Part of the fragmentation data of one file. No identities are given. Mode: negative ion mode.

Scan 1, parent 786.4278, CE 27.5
m/z (Th)	Relative
61.9883	100

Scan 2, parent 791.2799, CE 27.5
m/z (Th)	Relative
116.9286	100
99.9259	10

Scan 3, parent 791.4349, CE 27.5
m/z (Th)	Relative
61.9884	100
78.9591	34
211.1338	31
293.2117	30
152.9960	22
253.0955	12
291.1980	10
662.1310	10
284.8413	9
102.9740	9
92.9435	8
91.8811	7

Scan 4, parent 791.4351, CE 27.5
m/z (Th)	Relative
209.1181	100
277.2173	87
791.4337	36
61.9882	34
78.9591	23
293.2116	17
227.1283	15
152.9954	13
59.0137	12
436.8398	10
661.8528	10
617.2112	9
333.2857	9
214.2549	8

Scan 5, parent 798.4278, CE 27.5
m/z (Th)	Relative
61.9883	100

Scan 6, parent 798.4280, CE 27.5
m/z (Th)	Relative
209.1181	100
309.2069	24
197.1181	12
227.1288	11
253.0926	10
291.1965	8
235.0820	6
59.0137	5
83.0502	5

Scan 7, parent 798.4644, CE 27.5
m/z (Th)	Relative
209.1182	100
277.2172	85
227.1288	13
253.0925	9
235.0820	5

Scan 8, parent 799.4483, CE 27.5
m/z (Th)	Relative
293.2122	100
209.1183	91
253.0928	21
211.1346	14
227.1284	12
195.1383	8
59.0136	7
61.9883	6
275.2019	6
309.2068	5
294.2164	4
210.1213	4

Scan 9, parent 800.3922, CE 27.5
m/z (Th)	Relative
61.9883	100

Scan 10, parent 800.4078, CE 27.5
m/z (Th)	Relative
61.9883	100

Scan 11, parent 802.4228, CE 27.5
m/z (Th)	Relative
61.9883	100

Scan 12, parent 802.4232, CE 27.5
m/z (Th)	Relative
61.9883	100

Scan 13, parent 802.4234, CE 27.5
m/z (Th)	Relative
61.9883	100

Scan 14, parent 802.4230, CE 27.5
m/z (Th)	Relative
61.9883	100

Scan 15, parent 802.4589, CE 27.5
m/z (Th)	Relative
61.9883	100

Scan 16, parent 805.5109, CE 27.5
m/z (Th)	Relative
293.2122	100
253.0928	17
195.1389	7
223.1339	5
275.2016	5
294.2152	4

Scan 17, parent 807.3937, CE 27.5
m/z (Th)	Relative
116.9285	100
209.1183	45
807.3934	35
325.2022	35
69.1001	29
61.9882	19
227.1289	18
253.0926	14
99.9258	13
85.0045	12
327.2158	10
116.9727	9
211.1337	9
561.2935	8
771.4042	8
82.9542	8
96.9603	7
197.1186	7
586.5109	7
235.0832	6
572.9105	5
781.6494	5
79.9569	5
335.3580	5
680.0966	5
59.0136	4
68.9785	4
151.9436	4
88.8600	4

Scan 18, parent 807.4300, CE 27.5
m/z (Th)	Relative
61.9883	100
211.1339	55
807.4224	52
235.0953	19
78.9593	17
219.1063	16
309.2051	15
253.0947	14
291.1967	14
275.7131	14

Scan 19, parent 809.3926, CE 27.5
m/z (Th)	Relative
59.0138	100
103.0150	73

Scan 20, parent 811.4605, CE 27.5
m/z (Th)	Relative
59.0137	100
103.0149	64

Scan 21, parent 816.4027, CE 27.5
m/z (Th)	Relative
61.9883	100

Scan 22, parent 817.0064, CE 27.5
m/z (Th)	Relative
217.0029	100
59.0138	75
374.9912	51
201.0257	40
174.9921	26
532.9813	20
359.0149	14
517.0017	11
159.0151	7
202.0273	6
157.0354	6
203.0242	5
218.0069	5
813.9015	4

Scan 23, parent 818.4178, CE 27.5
m/z (Th)	Relative
61.9883	100

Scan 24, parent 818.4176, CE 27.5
m/z (Th)	Relative
61.9883	100

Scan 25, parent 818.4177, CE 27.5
m/z (Th)	Relative
61.9883	100

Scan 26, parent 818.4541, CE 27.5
m/z (Th)	Relative
61.9883	100

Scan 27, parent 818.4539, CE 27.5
m/z (Th)	Relative
61.9883	100

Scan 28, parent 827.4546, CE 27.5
m/z (Th)	Relative
59.0138	100
103.0150	66

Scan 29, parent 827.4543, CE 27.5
m/z (Th)	Relative
59.0138	100
103.0149	62

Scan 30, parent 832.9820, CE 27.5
m/z (Th)	Relative
217.0028	100
374.9919	57
59.0138	47
532.9810	30
174.9923	28
359.0143	6
690.9708	5

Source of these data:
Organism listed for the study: Bergenia purpurascens
Instrument: Q Exactive
Study: Reference metabolome of Bergenia purpurascens, several tissues, redundant spectra removed
